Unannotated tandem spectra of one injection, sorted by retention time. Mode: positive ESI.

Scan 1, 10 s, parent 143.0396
> peak 120.0237 100
> peak 84.9599 44
> peak 97.0077 21
> peak 102.9703 9
> peak 72.9374 8
> peak 102.0131 8
> peak 113.9640 6
> peak 78.9973 5
> peak 118.9688 5
> peak 83.9299 4
> peak 56.9428 4
> peak 102.9483 4
> peak 79.0181 3
> peak 119.9509 3
> peak 90.9477 3

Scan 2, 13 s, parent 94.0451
> peak 71.0295 100
> peak 75.9357 74
> peak 67.0547 25
> peak 80.0345 17
> peak 65.0671 14
> peak 72.0831 13
> peak 65.9314 11

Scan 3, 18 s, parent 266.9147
> peak 88.9782 100
> peak 266.9146 82
> peak 87.9820 13
> peak 244.9372 8
> peak 248.9040 8

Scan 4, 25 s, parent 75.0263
> peak 62.9901 100
> peak 75.0264 82
> peak 56.9653 7
> peak 57.9352 4

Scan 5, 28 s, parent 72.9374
> peak 72.9374 100
> peak 55.9349 16
> peak 55.0548 13
> peak 57.0578 5
> peak 56.0580 1

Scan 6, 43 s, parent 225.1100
> peak 225.1094 100
> peak 134.9035 25
> peak 113.9642 9
> peak 105.9642 8
> peak 173.8628 7
> peak 98.1355 6
> peak 62.8990 6

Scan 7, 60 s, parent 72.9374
> peak 72.9375 100
> peak 55.9350 16
> peak 55.0548 14
> peak 57.0578 5
> peak 56.0581 1
> peak 56.0500 1

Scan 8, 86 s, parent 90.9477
> peak 72.9375 100
> peak 90.9478 43
> peak 71.9297 11
> peak 56.9653 4

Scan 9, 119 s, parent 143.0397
> peak 120.0237 100
> peak 84.9599 28
> peak 97.0077 22
> peak 79.0181 13
> peak 102.0131 7
> peak 102.9704 5
> peak 78.9972 5
> peak 88.0232 4
> peak 72.9374 4
> peak 118.9672 3

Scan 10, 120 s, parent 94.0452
> peak 71.0294 100
> peak 53.0391 59
> peak 70.0264 55
> peak 91.0543 55
> peak 53.9980 45
> peak 67.0546 45

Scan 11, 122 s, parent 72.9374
> peak 72.9375 100
> peak 55.0548 20
> peak 55.9349 18
> peak 57.0578 8
> peak 56.0583 2

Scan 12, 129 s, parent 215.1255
> peak 215.1257 100
> peak 151.9378 12
> peak 84.9598 11
> peak 157.0260 9
> peak 133.9266 4
> peak 134.9037 4
> peak 176.9387 4
> peak 186.9200 3
> peak 74.0967 3
> peak 204.9332 2
> peak 136.8616 2
> peak 149.9413 2
> peak 145.8875 2
> peak 56.0369 2
> peak 51.9124 2

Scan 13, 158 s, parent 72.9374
> peak 72.9375 100
> peak 55.0548 21
> peak 55.9349 15
> peak 57.0578 8
> peak 56.0582 2

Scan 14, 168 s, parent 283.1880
> peak 283.1876 100
> peak 175.9147 4
> peak 59.9144 4

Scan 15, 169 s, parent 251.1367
> peak 251.1380 100
> peak 191.1042 33
> peak 186.9199 15
> peak 187.9221 9
> peak 232.9277 9
> peak 104.1398 8
> peak 124.1467 7
> peak 204.9330 6

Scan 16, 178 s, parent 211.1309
> peak 128.9511 100
> peak 146.9613 53
> peak 188.9207 49
> peak 211.1299 48
> peak 206.9317 14
> peak 170.9861 13
> peak 187.9222 10
> peak 88.9528 10
> peak 194.1523 8
> peak 156.9084 7
> peak 177.9925 7
> peak 138.9689 7
> peak 63.9180 7
> peak 100.9790 7
> peak 52.9205 6

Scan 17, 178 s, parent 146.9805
> peak 123.9646 100
> peak 124.0152 32
> peak 128.9509 21
> peak 64.9277 19
> peak 97.0076 12
> peak 122.0196 11
> peak 105.9539 11
> peak 130.0289 9
> peak 123.0227 7
> peak 146.9806 6
> peak 142.0254 6
> peak 72.9373 3

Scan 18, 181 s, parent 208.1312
> peak 84.9599 100
> peak 143.9969 32
> peak 125.9862 23
> peak 102.9704 17
> peak 208.1321 16
> peak 149.0601 10
> peak 184.9703 8
> peak 120.9811 5
> peak 184.9214 5
> peak 162.0081 5

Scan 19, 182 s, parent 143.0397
> peak 120.0238 100
> peak 79.0182 29
> peak 97.0078 22
> peak 84.9600 17
> peak 88.0233 13
> peak 102.0132 7
> peak 78.9973 6
> peak 70.0130 5

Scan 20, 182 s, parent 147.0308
> peak 123.9645 100
> peak 124.0151 35
> peak 64.9277 18
> peak 128.9510 16
> peak 130.0285 10
> peak 105.9540 8
> peak 97.0078 7
> peak 122.0193 6
> peak 123.0225 6
> peak 88.9685 5
> peak 55.9349 5
> peak 120.0237 5

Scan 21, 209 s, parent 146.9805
> peak 123.9645 100
> peak 124.0151 29
> peak 64.9277 20
> peak 122.0195 9
> peak 128.9509 9
> peak 105.9540 8
> peak 146.9807 6
> peak 97.0076 6
> peak 130.0286 4

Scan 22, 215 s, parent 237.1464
> peak 237.1465 100
> peak 191.0592 15
> peak 214.9151 12
> peak 134.9039 5
> peak 116.8681 3

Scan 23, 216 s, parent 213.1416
> peak 213.1421 100
> peak 145.0430 38
> peak 129.0480 28
> peak 195.1314 24
> peak 149.9406 24
> peak 131.9299 12
> peak 197.1107 11
> peak 179.1002 8
> peak 131.0275 7
> peak 173.0011 3
> peak 90.9034 2
> peak 131.9743 2
> peak 147.0226 2
> peak 172.9569 2

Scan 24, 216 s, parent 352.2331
> peak 352.2323 100
> peak 292.1999 61
> peak 249.1942 13
> peak 304.3719 6
> peak 63.0429 6
> peak 73.0073 5

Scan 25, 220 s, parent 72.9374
> peak 72.9375 100
> peak 55.0548 23
> peak 55.9350 14
> peak 57.0578 9
> peak 56.0501 1
> peak 56.0581 1

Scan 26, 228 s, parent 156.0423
> peak 113.9639 100
> peak 72.9375 73
> peak 131.9744 41
> peak 90.9478 30
> peak 115.9642 20
> peak 114.9656 18
> peak 73.9379 11
> peak 156.0423 10
> peak 132.9766 10
> peak 133.9746 6
> peak 74.9380 6
> peak 108.9584 4
> peak 91.9483 4

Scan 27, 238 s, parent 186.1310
> peak 163.1154 100
> peak 84.9599 94
> peak 88.0217 84
> peak 93.0367 79
> peak 79.0213 63
> peak 145.1044 28
> peak 75.0265 25
> peak 61.0110 24
> peak 122.9644 15
> peak 74.0967 13

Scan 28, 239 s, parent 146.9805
> peak 123.9645 100
> peak 124.0150 20
> peak 64.9277 19
> peak 105.9539 9
> peak 122.0196 6
> peak 128.9505 4
> peak 97.0078 4
> peak 123.0230 3
> peak 146.9807 3

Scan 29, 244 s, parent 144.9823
> peak 122.0194 100
> peak 121.9663 79
> peak 62.9295 15
> peak 97.0077 8
> peak 103.9557 6
> peak 84.9599 6

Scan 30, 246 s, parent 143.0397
> peak 120.0237 100
> peak 79.0181 78
> peak 88.0233 33
> peak 97.0077 22
> peak 84.9599 16
> peak 70.0129 15
> peak 102.0131 8
> peak 56.9653 7
> peak 78.9972 6
> peak 118.9678 5
> peak 60.9582 4

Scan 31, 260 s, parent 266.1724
> peak 266.1729 100
> peak 244.0626 2
> peak 230.0961 1

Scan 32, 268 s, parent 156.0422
> peak 113.9638 100
> peak 72.9375 80
> peak 131.9744 39
> peak 90.9478 27
> peak 115.9642 18
> peak 114.9663 17
> peak 73.9379 10
> peak 132.9761 9
> peak 156.0424 7
> peak 74.9381 5
> peak 133.9747 5
> peak 108.9584 4
> peak 91.9482 4

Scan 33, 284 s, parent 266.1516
> peak 105.8977 100
> peak 88.8689 85
> peak 55.0642 78

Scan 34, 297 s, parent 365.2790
> peak 365.2739 100
> peak 307.2724 48
> peak 126.0525 46
> peak 262.2139 28
> peak 240.2328 25

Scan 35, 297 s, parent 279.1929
> peak 279.1930 100
> peak 111.9400 3
> peak 244.1978 3
> peak 148.8090 3

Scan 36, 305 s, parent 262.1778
> peak 262.1776 100
> peak 84.9596 8
> peak 244.8770 6
> peak 121.1012 6
> peak 178.0161 5
> peak 193.8514 5

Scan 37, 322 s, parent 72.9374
> peak 72.9375 100
> peak 55.9349 16
> peak 55.0548 4
> peak 56.0500 2
> peak 57.0577 1

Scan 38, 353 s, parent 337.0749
> peak 337.0740 100
> peak 299.0591 3
> peak 64.0962 2
> peak 277.1430 2
> peak 89.0713 2
> peak 54.0021 2

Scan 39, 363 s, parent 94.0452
> peak 71.0294 100
> peak 80.0348 13
> peak 62.0243 8
> peak 53.9981 6
> peak 72.0283 4
> peak 53.0393 4
> peak 67.0548 3

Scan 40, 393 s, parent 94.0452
> peak 71.0294 100
> peak 80.0346 12
> peak 53.9979 7
> peak 62.0242 6
> peak 72.0281 4
> peak 67.0545 4
> peak 53.0391 3

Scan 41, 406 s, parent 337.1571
> peak 291.1251 100
> peak 273.1147 68
> peak 271.0987 28
> peak 314.1415 14
> peak 296.1303 14
> peak 253.0880 13
> peak 309.1358 9
> peak 255.1032 6
> peak 251.0722 6
> peak 292.1282 6
> peak 269.0830 4
> peak 72.9374 4
> peak 90.9480 3
> peak 70.9582 3

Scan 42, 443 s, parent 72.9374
> peak 72.9375 100
> peak 55.9349 15
> peak 56.0500 8
> peak 55.0547 3
> peak 59.5215 2
> peak 71.0293 1

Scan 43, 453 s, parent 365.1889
> peak 301.1459 100
> peak 319.1565 55
> peak 281.1201 27
> peak 299.1303 18
> peak 283.1347 18
> peak 279.1051 12
> peak 302.1489 12
> peak 320.1620 5

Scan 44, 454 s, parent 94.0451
> peak 71.0294 100
> peak 80.0346 18
> peak 53.9979 12
> peak 53.0392 10
> peak 72.0282 4
> peak 67.0546 3

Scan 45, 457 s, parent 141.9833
> peak 118.9675 100
> peak 72.9375 35
> peak 79.0181 35
> peak 113.9637 28
> peak 88.0232 18
> peak 90.9477 18
> peak 59.9308 14
> peak 56.9427 14
> peak 131.9743 12
> peak 70.0129 9
> peak 100.9569 5
> peak 141.9834 4

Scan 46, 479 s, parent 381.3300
> peak 381.3299 100
> peak 145.0428 26
> peak 129.0479 18
> peak 363.3208 5
> peak 131.0271 3
> peak 365.2984 2
> peak 182.9827 2
> peak 240.7767 2

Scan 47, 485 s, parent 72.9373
> peak 72.9374 100
> peak 56.0500 26
> peak 55.9349 14
> peak 55.0548 3
> peak 63.5171 1

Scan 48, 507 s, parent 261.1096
> peak 261.1082 100
> peak 139.0387 11
> peak 58.0658 9

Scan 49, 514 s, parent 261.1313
> peak 261.1315 100
> peak 58.0656 7
> peak 150.0430 7
> peak 218.1217 6
> peak 234.8125 5

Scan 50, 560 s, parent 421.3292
> peak 421.3283 100
> peak 146.9821 12
> peak 321.1428 9
> peak 118.0994 7
> peak 390.4661 7
> peak 93.8960 7
> peak 137.9507 6
> peak 81.0331 6
> peak 59.0122 6
> peak 75.0873 5

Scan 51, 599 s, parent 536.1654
> peak 299.0613 100
> peak 167.0555 41
> peak 91.0574 20
> peak 149.0449 15
> peak 300.0616 13
> peak 344.9769 11
> peak 281.0513 11
> peak 73.0471 10
> peak 415.0372 10
> peak 239.0952 9
> peak 359.0292 9
> peak 283.0305 6
> peak 223.0635 4
> peak 221.0845 4
> peak 225.0429 4

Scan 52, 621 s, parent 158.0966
> peak 158.0965 100
> peak 102.0912 13
> peak 117.9596 5
> peak 75.9493 4
> peak 53.9204 2

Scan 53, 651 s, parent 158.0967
> peak 158.0966 100
> peak 102.0917 11
> peak 117.9598 6
> peak 57.0704 2
> peak 107.8585 2

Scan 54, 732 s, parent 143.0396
> peak 120.0237 100
> peak 97.0077 23
> peak 84.9598 18
> peak 118.9675 13
> peak 79.0181 12
> peak 102.0130 9
> peak 72.9374 7
> peak 78.9972 7
> peak 120.9650 5
> peak 113.9638 5
> peak 88.0232 4
> peak 90.9478 4
> peak 102.9703 4
> peak 119.9510 3
> peak 56.9427 3

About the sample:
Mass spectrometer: Q Exactive
This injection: run type: standard; material: Sigma chemical standard mixture; method: C18 reversed-phase UHPLC, Q Exactive, LC-MS/MS
Project: ONR - Primary - Standards
